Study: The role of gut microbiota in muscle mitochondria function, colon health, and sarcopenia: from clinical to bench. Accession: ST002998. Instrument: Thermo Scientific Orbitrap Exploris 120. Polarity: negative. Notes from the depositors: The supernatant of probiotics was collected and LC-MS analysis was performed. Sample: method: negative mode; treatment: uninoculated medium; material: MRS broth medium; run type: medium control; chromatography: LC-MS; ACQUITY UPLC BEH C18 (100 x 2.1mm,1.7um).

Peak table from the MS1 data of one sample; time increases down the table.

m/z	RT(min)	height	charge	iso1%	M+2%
212.0	0.27	1.2e6	-	-	-
153.0	0.27	4.1e5	-	-	-
91.0	0.28	1.0e6	-	-	-
205.1	0.28	9.0e5	-	-	-
491.3	0.28	6.2e5	-	-	-
351.2	0.28	5.7e5	-	-	-
396.2	0.28	5.7e5	-	-	-
315.1	0.28	5.0e5	-	-	-
305.2	0.28	4.6e5	-	-	-
149.0	0.28	3.8e5	-	-	-
261.0	0.28	3.1e5	-	-	-
265.1	0.28	2.4e5	-	-	-
281.0	0.28	2.1e5	-	-	-
281.2	0.28	1.0e5	-	-	-
233.1	0.29	7.3e5	-	-	-
223.1	0.29	6.5e5	-	-	-
202.0	0.29	6.2e5	-	-	-
277.2	0.29	5.9e5	-	-	-
211.1	0.29	4.8e5	-	-	-
81.0	0.29	4.2e5	-	-	-
373.0	0.29	3.8e5	-	-	-
225.0	0.29	3.6e5	-	-	-
102.0	0.29	2.6e5	-	-	-
447.1	0.29	2.3e5	-	-	-
80.0	0.29	2.0e5	-	-	-
120.0	0.29	1.9e5	-	-	-
186.1	0.30	8.3e5	-	-	-
257.1	0.30	7.9e5	-	-	-
204.0	0.30	7.3e5	-	-	-
242.0	0.30	6.7e5	-	-	-
258.0	0.30	2.7e5	-	-	-
253.0	0.30	2.5e5	-	-	-
206.0	0.30	2.4e5	-	-	-
375.2	0.30	1.5e5	-	-	-
777.5	0.31	1.4e6	1	41	20
473.2	0.31	1.4e6	1	29	-
734.5	0.31	4.1e5	-	-	-
207.0	0.31	3.6e5	-	-	-
760.4	0.31	3.4e5	-	-	-
235.1	0.31	3.3e5	-	-	-
175.1	0.31	3.1e5	-	-	-
118.0	0.31	2.0e5	-	-	-
251.1	0.32	1.7e6	-	-	-
267.2	0.32	1.5e6	-	-	-
172.0	0.32	1.5e6	-	-	-
821.5	0.32	1.2e6	1	49	16
276.1	0.32	1.0e6	-	-	-
263.0	0.32	5.0e5	-	-	-
95.9	0.32	3.9e5	-	-	-
135.0	0.32	3.7e5	-	-	-
487.3	0.32	3.7e5	-	-	-
737.5	0.32	3.2e5	1	45	-
824.5	0.32	2.8e5	-	-	-
327.2	0.32	1.9e5	-	-	-
461.3	0.32	1.4e5	-	-	-
269.2	0.33	1.8e6	1	20	12
1041.7	0.33	1.6e6	1	61	18
166.0	0.33	1.5e6	-	-	-
309.3	0.33	1.5e6	1	22	30
366.2	0.33	1.4e6	-	-	-
865.6	0.33	1.2e6	1	68	29
1085.7	0.33	1.2e6	1	70	-
214.1	0.33	1.1e6	-	-	-
825.6	0.33	1.1e6	1	34	-
913.6	0.33	1.1e6	1	46	-
241.2	0.33	1.0e6	-	-	-
234.1	0.33	1.0e6	-	-	-
869.6	0.33	9.5e5	1	48	-
781.5	0.33	8.5e5	1	39	-
171.1	0.33	8.4e5	-	-	-
957.6	0.33	8.1e5	-	-	-
277.1	0.33	7.9e5	-	-	-
340.1	0.33	7.3e5	-	-	-
1129.7	0.33	7.1e5	1	73	23
980.6	0.33	6.8e5	1	53	-
174.1	0.33	6.2e5	-	-	-
892.6	0.33	6.0e5	1	35	-
167.0	0.33	5.6e5	-	-	-
262.1	0.33	5.1e5	-	-	-
315.3	0.33	5.1e5	-	-	-
386.1	0.33	5.0e5	-	-	-
307.2	0.33	5.0e5	-	-	-
936.6	0.33	4.7e5	-	-	-
937.6	0.33	4.7e5	-	-	-
170.1	0.33	4.5e5	-	-	-
236.1	0.33	4.2e5	-	-	-
940.6	0.33	3.9e5	-	-	-
837.5	0.33	3.6e5	-	-	-
173.0	0.33	3.6e5	-	-	-
427.3	0.33	3.5e5	-	-	-
603.4	0.33	3.4e5	-	-	-
971.6	0.33	3.4e5	-	-	-
559.4	0.33	3.4e5	-	-	-
471.3	0.33	3.3e5	-	-	-
515.4	0.33	3.3e5	-	-	-
848.5	0.33	3.2e5	-	-	-
1173.8	0.33	3.1e5	-	-	-
107.0	0.33	3.0e5	-	-	-
663.4	0.33	2.8e5	-	-	-
883.6	0.33	2.8e5	-	-	-
839.6	0.33	2.7e5	-	-	-
927.6	0.33	2.7e5	-	-	-
619.4	0.33	2.6e5	-	-	-
575.4	0.33	2.6e5	-	-	-
808.5	0.33	2.4e5	-	-	-
691.4	0.33	2.3e5	-	-	-
358.2	0.33	2.3e5	-	-	-
1113.7	0.33	2.2e5	-	-	-
176.1	0.33	1.8e5	-	-	-
302.1	0.33	1.7e5	-	-	-
216.1	0.33	1.6e5	-	-	-
1175.8	0.33	1.6e5	-	-	-
647.4	0.33	1.6e5	-	-	-
195.9	0.34	1.5e6	-	-	-
98.0	0.34	1.1e6	-	-	-
209.9	0.34	1.1e6	-	-	-
282.1	0.34	7.8e5	-	-	-
219.0	0.34	3.0e5	-	-	-
362.1	0.34	2.8e5	-	-	-
212.0	0.34	1.4e5	-	-	-
200.1	0.36	1.6e6	-	-	-
780.4	0.36	1.1e5	-	-	-
519.2	0.37	2.7e5	-	-	-
628.3	0.37	2.0e5	-	-	-
141.0	0.38	1.2e6	-	-	-
689.4	0.38	8.0e5	1	34	-
645.3	0.38	8.0e5	1	28	-
733.4	0.38	6.7e5	-	-	-
716.4	0.38	2.8e5	1	59	-
649.4	0.38	2.6e5	-	-	-
672.3	0.38	2.4e5	1	65	-
629.3	0.38	1.7e5	-	-	-
761.4	0.38	1.2e5	-	-	-
105.0	0.38	8.4e4	-	-	-
133.1	0.38	6.2e4	-	-	-
601.3	0.39	5.5e5	1	29	-
252.0	0.39	3.4e5	-	-	-
71.0	0.39	2.2e5	-	-	-
513.3	0.39	1.7e5	-	-	-
561.3	0.39	1.3e5	-	-	-
278.1	0.40	8.0e5	-	-	-
289.1	0.40	1.1e5	-	-	-
517.3	0.40	8.6e4	-	-	-
237.0	0.41	1.4e6	-	-	-
309.3	0.41	1.2e6	-	-	-
244.1	0.41	1.0e6	-	-	-
363.3	0.41	7.3e5	-	-	-
213.0	0.41	7.2e5	-	-	-
114.0	0.41	3.4e5	-	-	-
869.6	0.41	2.9e5	-	-	-
441.3	0.41	2.4e5	-	-	-
112.0	0.42	1.3e6	-	-	-
209.0	0.42	1.1e6	-	-	-
232.0	0.42	7.3e5	-	-	-
997.6	0.42	4.1e5	-	-	-
307.3	0.42	3.7e5	-	-	-
1041.7	0.42	3.0e5	1	72	-
913.6	0.42	2.2e5	-	-	-
980.6	0.42	1.6e5	-	-	-
146.0	0.42	8.3e4	-	-	-
241.2	0.43	1.9e6	-	-	-
107.1	0.43	1.8e6	-	-	-
277.1	0.43	1.5e6	-	-	-
154.0	0.43	1.3e6	-	-	-
163.0	0.43	1.0e6	-	-	-
437.3	0.43	1.0e6	-	-	-
139.0	0.43	9.8e5	-	-	-
137.0	0.43	9.2e5	-	-	-
373.3	0.43	7.9e5	-	-	-
399.3	0.43	7.6e5	-	-	-
173.1	0.43	7.3e5	-	-	-
258.0	0.43	6.8e5	-	-	-
102.0	0.43	3.3e5	-	-	-
461.3	0.43	2.6e5	-	-	-
177.0	0.45	1.8e6	-	-	-
166.1	0.45	1.7e6	-	-	-
126.0	0.45	1.6e6	-	-	-
202.0	0.45	9.4e5	-	-	-
357.2	0.45	8.4e5	-	-	-
149.0	0.45	8.2e5	-	-	-
303.1	0.45	5.9e5	-	-	-
160.1	0.45	5.2e5	-	-	-
339.3	0.45	5.1e5	-	-	-
427.3	0.45	3.1e5	-	-	-
529.3	0.45	1.5e5	-	-	-
152.0	0.46	1.8e6	-	-	-
289.2	0.46	1.4e6	-	-	-
178.1	0.46	7.6e5	-	-	-
117.0	0.46	6.7e5	-	-	-
307.1	0.46	4.1e5	-	-	-
265.1	0.46	3.9e5	-	-	-
279.1	0.46	2.5e5	-	-	-
337.2	0.46	1.1e5	-	-	-
129.1	0.47	1.7e6	-	-	-
179.0	0.47	1.7e6	-	-	-
455.2	0.47	9.2e5	-	-	-
332.2	0.47	8.7e5	-	-	-
323.1	0.47	7.8e5	-	-	-
205.1	0.47	7.5e5	-	-	-
100.0	0.47	4.0e5	-	-	-
541.3	0.47	3.6e5	-	-	-
384.2	0.47	3.2e5	-	-	-
315.1	0.47	2.6e5	-	-	-
140.0	0.48	1.1e6	-	-	-
248.1	0.48	1.0e6	-	-	-
443.2	0.48	4.5e5	-	-	-
341.1	0.48	4.2e5	-	-	-
716.4	0.48	2.3e5	-	-	-
344.1	0.48	1.6e5	-	-	-
327.1	0.49	1.3e6	-	-	-
318.1	0.49	1.1e6	-	-	-
405.1	0.49	9.2e5	-	-	-
328.1	0.49	6.3e5	-	-	-
375.1	0.49	3.7e5	-	-	-
341.3	0.49	3.6e5	-	-	-
271.2	0.49	3.5e5	-	-	-
180.1	0.50	1.7e6	-	-	-
256.1	0.50	1.1e6	-	-	-
99.0	0.50	1.0e6	-	-	-
247.1	0.50	9.4e5	-	-	-
159.0	0.50	8.1e5	-	-	-
321.0	0.50	7.8e5	-	-	-
211.1	0.50	6.4e5	-	-	-
486.2	0.50	3.1e5	-	-	-
120.0	0.50	2.5e5	-	-	-
144.0	0.51	1.4e6	-	-	-
121.0	0.51	1.0e6	-	-	-
109.0	0.51	7.5e5	-	-	-
804.4	0.51	1.5e5	-	-	-
390.2	0.52	6.2e5	-	-	-
394.2	0.52	4.2e5	-	-	-
777.4	0.52	4.2e5	1	45	-
424.1	0.52	4.1e5	-	-	-
336.1	0.52	1.8e5	-	-	-
208.1	0.53	1.8e6	-	-	-
427.3	0.53	1.1e6	1	28	-
252.1	0.53	5.8e5	-	-	-
106.0	0.53	4.6e5	-	-	-
821.4	0.53	3.7e5	1	42	-
133.1	0.54	1.6e6	-	-	-
193.1	0.54	1.2e6	-	-	-
347.2	0.54	7.0e5	-	-	-
96.0	0.54	3.1e5	-	-	-
350.1	0.54	2.1e5	-	-	-
760.4	0.54	1.8e5	1	56	-
805.4	0.54	1.1e5	-	-	-
866.5	0.54	1.0e5	-	-	-
219.0	0.56	1.2e6	-	-	-
527.3	0.56	4.8e5	1	29	-
302.1	0.56	3.9e5	-	-	-
307.1	0.56	3.3e5	-	-	-
289.0	0.56	3.1e5	-	-	-
266.1	0.56	2.8e5	-	-	-
737.4	0.56	1.7e5	-	-	-
909.5	0.56	1.5e5	1	62	-
370.1	0.56	1.1e5	-	-	-
155.1	0.57	1.8e6	-	-	-
292.1	0.57	1.5e6	-	-	-
86.0	0.57	1.4e6	-	-	-
167.1	0.57	1.4e6	-	-	-
241.1	0.57	1.4e6	-	-	-
176.0	0.57	1.3e6	-	-	-
314.2	0.57	1.1e6	-	-	-
229.0	0.57	7.9e5	-	-	-
323.1	0.57	7.8e5	-	-	-
396.1	0.57	7.1e5	-	-	-
293.2	0.57	7.0e5	-	-	-
137.0	0.57	6.6e5	-	-	-
173.0	0.57	5.7e5	-	-	-
223.1	0.57	5.3e5	-	-	-
306.1	0.57	4.8e5	-	-	-
291.1	0.57	4.4e5	-	-	-
376.1	0.57	3.3e5	-	-	-
361.2	0.57	2.9e5	-	-	-
425.2	0.57	1.9e5	-	-	-
453.2	0.57	1.5e5	-	-	-
342.1	0.57	1.5e5	-	-	-
417.3	0.57	1.1e5	-	-	-
825.5	0.57	8.2e4	-	-	-
204.1	0.58	1.6e6	-	-	-
311.2	0.58	1.2e6	1	17	-
154.0	0.58	1.2e6	-	-	-
348.1	0.58	7.4e5	-	-	-
160.1	0.58	6.5e5	-	-	-
333.1	0.58	6.0e5	1	28	-
298.1	0.58	5.0e5	-	-	-
352.1	0.58	4.0e5	-	-	-
513.3	0.59	7.3e5	1	30	-
469.2	0.59	5.2e5	1	24	-
271.2	0.59	5.0e5	-	-	-
321.0	0.59	3.5e5	-	-	-
385.2	0.59	1.9e5	-	-	-
382.1	0.59	1.7e5	-	-	-
434.2	0.59	1.3e5	-	-	-
381.1	0.59	1.3e5	-	-	-
210.1	0.60	1.0e6	-	-	-
471.3	0.60	7.2e5	-	-	-
97.0	0.60	6.5e5	-	-	-
265.2	0.60	3.4e5	-	-	-
343.1	0.60	3.1e5	-	-	-
496.3	0.60	2.7e5	-	-	-
354.1	0.60	2.3e5	-	-	-
228.1	0.61	1.2e6	-	-	-
317.1	0.61	9.8e5	-	-	-
278.1	0.61	9.6e5	-	-	-
273.1	0.62	1.7e6	-	-	-
244.0	0.62	1.4e6	-	-	-
515.4	0.62	8.7e5	-	-	-
206.0	0.62	5.7e5	-	-	-
262.1	0.62	5.0e5	-	-	-
392.2	0.63	1.8e6	1	29	-
248.1	0.63	1.3e6	-	-	-
248.6	0.63	3.9e5	-	-	-
80.0	0.64	7.9e5	-	-	-
356.1	0.64	7.8e5	-	-	-
134.0	0.64	6.5e5	-	-	-
473.3	0.64	5.5e5	1	29	-
329.2	0.64	5.4e5	-	-	-
335.1	0.64	3.6e5	-	-	-
557.3	0.65	1.6e6	1	33	-
122.0	0.65	1.6e6	-	-	-
222.1	0.65	7.2e5	-	-	-
143.9	0.65	6.0e5	-	-	-
305.1	0.65	5.9e5	-	-	-
540.3	0.65	2.4e5	-	-	-
271.1	0.67	1.7e6	-	-	-
517.3	0.67	1.6e6	1	20	-
160.0	0.67	1.4e6	-	-	-
171.1	0.67	1.3e6	-	-	-
584.3	0.67	8.7e5	-	-	-
353.1	0.67	7.1e5	-	-	-
287.1	0.67	7.0e5	-	-	-
304.0	0.67	6.0e5	-	-	-
145.0	0.67	6.0e5	-	-	-
323.1	0.67	4.2e5	-	-	-
291.1	0.67	4.2e5	-	-	-
497.3	0.67	2.3e5	-	-	-
442.2	0.67	2.2e5	-	-	-
420.2	0.67	2.1e5	-	-	-
364.1	0.67	1.9e5	-	-	-
500.3	0.67	1.8e5	-	-	-
307.1	0.67	1.1e5	-	-	-
285.1	0.68	1.8e6	-	-	-
277.1	0.68	1.6e6	-	-	-
407.1	0.68	1.5e6	1	19	-
284.1	0.68	1.5e6	-	-	-
287.2	0.68	8.7e5	1	27	-
173.0	0.68	7.4e5	-	-	-
541.3	0.68	7.3e5	-	-	-
555.3	0.68	7.2e5	-	-	-
246.1	0.68	5.4e5	-	-	-
279.1	0.68	4.8e5	-	-	-
501.3	0.68	4.0e5	-	-	-
544.3	0.68	4.0e5	-	-	-
331.1	0.68	3.5e5	-	-	-
413.2	0.68	3.1e5	-	-	-
391.2	0.68	3.0e5	-	-	-
100.0	0.68	3.0e5	-	-	-
384.2	0.68	2.8e5	-	-	-
133.1	0.68	2.7e5	-	-	-
372.2	0.68	1.9e5	-	-	-
395.2	0.68	1.8e5	-	-	-
476.2	0.68	1.6e5	-	-	-
330.2	0.68	1.5e5	-	-	-
443.2	0.68	1.4e5	-	-	-
491.3	0.68	1.3e5	-	-	-
377.1	0.68	8.4e4	-	-	-
628.3	0.69	1.4e6	-	-	-
585.3	0.69	8.6e5	-	-	-
383.1	0.69	3.4e5	-	-	-
424.2	0.69	1.4e5	-	-	-
399.1	0.69	1.3e5	-	-	-
368.1	0.69	1.1e5	-	-	-
201.1	0.70	1.7e6	-	-	-
344.2	0.70	7.6e5	-	-	-
280.1	0.70	4.5e5	-	-	-
345.1	0.70	3.5e5	-	-	-
545.3	0.70	2.8e5	-	-	-
71.7	0.70	2.5e5	-	-	-
215.2	0.70	1.8e5	-	-	-
385.2	0.70	1.5e5	-	-	-
213.0	0.71	1.3e6	-	-	-
151.0	0.71	1.1e6	-	-	-
341.1	0.71	8.7e5	1	22	-
290.1	0.71	4.9e5	-	-	-
588.3	0.71	4.7e5	-	-	-
471.2	0.71	2.5e5	-	-	-
665.3	0.71	2.1e5	-	-	-
366.2	0.71	1.9e5	-	-	-
74.0	0.71	1.4e5	-	-	-
264.1	0.72	8.9e5	-	-	-
629.3	0.72	6.7e5	-	-	-
103.0	0.72	3.3e5	-	-	-
672.3	0.73	1.4e6	-	-	-
249.1	0.73	8.0e5	-	-	-
274.1	0.73	7.1e5	-	-	-
357.2	0.73	5.4e5	-	-	-
255.1	0.73	3.1e5	-	-	-
324.1	0.73	2.7e5	-	-	-
337.2	0.73	2.5e5	-	-	-
